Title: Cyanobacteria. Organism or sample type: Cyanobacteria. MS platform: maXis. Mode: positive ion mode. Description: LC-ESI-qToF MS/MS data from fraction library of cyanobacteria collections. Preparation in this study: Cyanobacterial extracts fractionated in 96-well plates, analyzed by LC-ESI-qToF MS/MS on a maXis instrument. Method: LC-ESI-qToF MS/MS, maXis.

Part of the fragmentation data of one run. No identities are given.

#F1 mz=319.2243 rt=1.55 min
M/Z       Height
162.974   999
240.988   579
180.984   188
242.983   115
164.969   94
319.220   60
241.992   51
163.975   42
181.994   36
78.921    32

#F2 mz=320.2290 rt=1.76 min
M/Z       Height
162.973   999
240.988   534
180.985   118
241.988   108
164.967   92
194.961   77
188.125   71
278.053   70
174.956   68
242.984   68

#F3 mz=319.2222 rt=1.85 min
M/Z       Height
162.973   999
240.988   579
241.995   141
180.983   124
242.983   108
258.996   101
179.977   98
164.971   77
182.983   72
239.970   70

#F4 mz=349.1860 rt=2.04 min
M/Z       Height
349.181   999
347.266   113
309.147   88
169.120   86
218.938   80
222.905   80
279.168   76
200.918   75
184.937   73
270.935   71

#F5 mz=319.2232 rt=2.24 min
M/Z       Height
162.973   999
240.987   894
180.982   202
319.224   142
242.983   134
163.973   110
245.927   68
213.019   58
238.969   58
299.097   58

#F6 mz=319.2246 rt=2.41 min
M/Z       Height
162.974   999
240.988   589
259.000   199
180.986   158
319.226   146
242.983   85
149.967   81
241.987   79
243.971   61
179.969   56

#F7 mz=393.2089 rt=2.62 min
M/Z       Height
393.209   999
300.996   101
194.075   98
203.105   83
324.305   83
148.969   80
149.022   80
197.126   80
287.128   78
335.885   73

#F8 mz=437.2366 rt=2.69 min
M/Z       Height
437.236   999
162.970   63
413.028   55
435.186   51
275.027   48
358.886   48
218.865   46
341.392   45
261.080   42
267.124   41

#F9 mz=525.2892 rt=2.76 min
M/Z       Height
525.288   999
264.060   62
167.053   59
422.179   53
292.151   52
204.107   51
304.806   51
279.049   50
391.182   50
267.171   48

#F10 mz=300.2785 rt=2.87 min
M/Z       Height
300.278   999
140.144   53
223.094   42
219.105   38
209.150   22
291.766   22
298.153   21
162.976   20
221.114   18
235.167   18

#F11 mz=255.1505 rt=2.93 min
M/Z       Height
255.149   999
212.095   180
253.104   143
197.072   120
154.062   83
213.098   82
133.070   76
178.942   76
49.955    67
52.040    64

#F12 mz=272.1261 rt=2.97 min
M/Z       Height
272.126   999
143.085   180
101.003   164
255.167   143
149.095   129
99.060    120
193.032   120
157.102   119
182.031   98
182.106   98
